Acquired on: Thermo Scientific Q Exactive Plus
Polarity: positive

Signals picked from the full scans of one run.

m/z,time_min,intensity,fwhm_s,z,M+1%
164.0739,1.27,2.8e6,2,-,-
245.0767,1.27,2.7e6,2,-,-
277.1755,1.27,2.7e6,2,-,-
112.0392,1.27,2.6e6,3,-,-
136.0617,1.27,2.5e6,4,-,-
244.1291,1.27,2.5e6,2,-,-
138.0427,1.27,2.4e6,2,-,-
232.1179,1.27,2.3e6,2,-,-
84.0809,1.27,2.3e6,4,-,-
84.0445,1.27,2.3e6,6,-,-
190.1072,1.27,2.2e6,3,-,-
203.1389,1.27,2.2e6,4,-,-
205.0818,1.27,2.2e6,3,-,-
174.0760,1.27,2.1e6,3,-,-
156.0290,1.27,1.9e6,3,-,-
151.0578,1.27,1.9e6,2,-,-
155.0701,1.27,1.8e6,3,-,-
274.0921,1.27,1.8e6,4,-,-
275.1235,1.27,1.7e6,2,-,-
118.0895,1.27,1.7e6,3,-,-
301.1029,1.27,1.7e6,2,-,-
118.0905,1.27,1.7e6,4,-,-
186.0874,1.27,1.6e6,3,-,-
617.2755,1.27,1.6e6,3,-,-
236.1127,1.27,1.6e6,3,-,-
422.1762,1.27,1.6e6,2,-,-
351.1759,1.27,1.6e6,3,-,-
188.0916,1.27,1.6e6,3,-,-
247.1651,1.27,1.5e6,2,-,-
783.3116,1.27,1.5e6,2,-,-
192.0323,1.27,1.5e6,3,-,-
218.1023,1.27,1.5e6,3,-,-
563.2177,1.27,1.5e6,2,-,-
173.1396,1.27,1.4e6,2,-,-
219.1338,1.27,1.4e6,3,-,-
289.1392,1.27,1.3e6,2,-,-
246.1269,1.27,1.3e6,2,-,-
231.1341,1.27,1.3e6,2,-,-
266.1497,1.27,1.3e6,2,-,-
562.2155,1.27,1.2e6,2,-,-
256.1388,1.27,1.2e6,3,-,-
172.0967,1.27,1.2e6,4,-,-
112.0504,1.27,1.2e6,2,-,-
114.0548,1.27,1.2e6,4,-,-
269.1607,1.27,1.1e6,6,-,-
175.1076,1.27,1.1e6,3,-,-
587.2652,1.27,1.1e6,2,-,-
176.0553,1.27,1.1e6,3,-,-
446.1513,1.27,1.1e6,2,-,-
127.0753,1.27,1.0e6,3,-,-
244.0928,1.27,1.0e6,2,-,-
256.0813,1.27,1.0e6,3,-,-
290.1344,1.27,1.0e6,2,-,-
244.0815,1.27,1.0e6,3,-,-
259.1287,1.27,9.9e5,2,-,-
186.1180,1.27,9.8e5,2,-,-
246.1086,1.27,9.7e5,3,-,-
230.1135,1.27,9.5e5,2,-,-
219.0975,1.27,9.2e5,3,-,-
208.0638,1.27,9.2e5,2,-,-
238.1284,1.27,9.2e5,3,-,-
765.3018,1.27,9.1e5,2,-,-
174.1124,1.27,9.1e5,3,-,-
206.1023,1.27,9.0e5,3,-,-
233.1131,1.27,9.0e5,3,-,-
226.1185,1.27,9.0e5,2,-,-
154.0377,1.27,8.9e5,2,-,-
189.0868,1.27,8.9e5,4,-,-
120.0112,1.27,8.8e5,2,-,-
294.1182,1.27,8.6e5,2,-,-
144.0654,1.27,8.5e5,4,-,-
95.0603,1.27,8.5e5,3,-,-
474.1630,1.27,8.4e5,2,-,-
321.1651,1.27,8.2e5,2,-,-
159.1128,1.27,8.1e5,2,-,-
177.0869,1.27,8.1e5,2,-,-
256.1294,1.27,7.7e5,2,-,-
110.0348,1.27,7.5e5,2,-,-
212.1027,1.27,7.4e5,2,-,-
160.0969,1.27,7.4e5,3,-,-
222.0793,1.27,7.2e5,2,-,-
349.1603,1.27,7.1e5,3,-,-
240.1088,1.27,6.9e5,2,-,-
277.1392,1.27,6.6e5,4,-,-
201.1232,1.27,6.6e5,4,-,-
386.1126,1.27,6.6e5,3,-,-
157.0606,1.27,6.6e5,3,-,-
103.0388,1.27,6.6e5,7,-,-
110.0599,1.27,6.5e5,3,-,-
403.1343,1.27,6.4e5,2,-,-
168.0655,1.27,6.4e5,3,-,-
129.0544,1.27,6.4e5,4,-,-
158.0811,1.27,6.3e5,10,-,-
491.2464,1.27,6.3e5,2,-,-
276.1077,1.27,6.1e5,2,-,-
400.1808,1.27,5.9e5,5,-,-
211.0599,1.27,5.8e5,4,-,-
252.0899,1.27,5.7e5,2,-,-
304.1500,1.27,5.7e5,3,-,-
248.1129,1.27,5.3e5,4,-,-
